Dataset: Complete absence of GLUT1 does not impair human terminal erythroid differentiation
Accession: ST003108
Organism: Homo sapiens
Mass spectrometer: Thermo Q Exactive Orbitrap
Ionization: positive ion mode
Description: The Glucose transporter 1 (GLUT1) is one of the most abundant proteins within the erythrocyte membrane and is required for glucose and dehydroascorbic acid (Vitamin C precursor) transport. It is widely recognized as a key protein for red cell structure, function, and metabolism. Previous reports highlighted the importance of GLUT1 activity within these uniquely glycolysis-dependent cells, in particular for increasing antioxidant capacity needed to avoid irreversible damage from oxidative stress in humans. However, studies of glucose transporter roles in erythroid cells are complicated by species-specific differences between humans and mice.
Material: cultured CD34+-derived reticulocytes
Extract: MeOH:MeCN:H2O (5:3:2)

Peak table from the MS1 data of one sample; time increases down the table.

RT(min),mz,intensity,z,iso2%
0.66,433.9915,1.2e5,-,-
0.66,320.0906,1.2e5,-,-
0.66,657.1212,1.2e5,-,-
0.66,388.1143,1.1e5,-,-
0.66,369.2130,6.7e4,-,-
0.66,242.1516,6.3e4,-,-
0.67,388.0222,2.7e5,-,-
0.67,360.0322,2.6e5,-,-
0.67,256.8500,2.4e5,-,-
0.67,345.0618,2.2e5,-,-
0.67,182.0811,2.0e5,-,-
0.67,485.3579,1.7e5,-,-
0.67,382.0141,1.7e5,-,-
0.67,178.1224,1.7e5,-,-
0.67,236.9978,1.7e5,-,-
0.67,248.1489,1.6e5,-,-
0.67,450.0312,1.4e5,-,-
0.67,509.9692,1.4e5,-,-
0.67,328.0746,1.3e5,-,-
0.67,634.1162,1.1e5,-,-
0.67,403.9961,1.0e5,-,-
0.67,286.0555,9.8e4,-,-
0.67,449.9659,9.5e4,-,-
0.67,526.3608,9.1e4,-,-
0.67,136.0756,8.6e4,-,-
0.67,163.0601,8.6e4,-,-
0.67,384.0024,7.5e4,-,-
0.67,210.1121,6.3e4,-,-
0.67,262.1281,6.3e4,-,-
0.67,123.1170,6.1e4,-,-
0.67,515.9773,6.0e4,-,-
0.67,492.1250,6.0e4,-,-
0.67,412.1377,5.2e4,-,-
0.67,81.0706,5.0e4,-,-
0.67,216.1592,4.8e4,-,-
0.67,113.0001,7.7e4,-,-
0.67,100.9889,6.5e4,-,-
0.67,306.0928,6.3e4,-,-
0.68,195.0028,2.8e5,-,-
0.68,261.0368,2.3e5,-,-
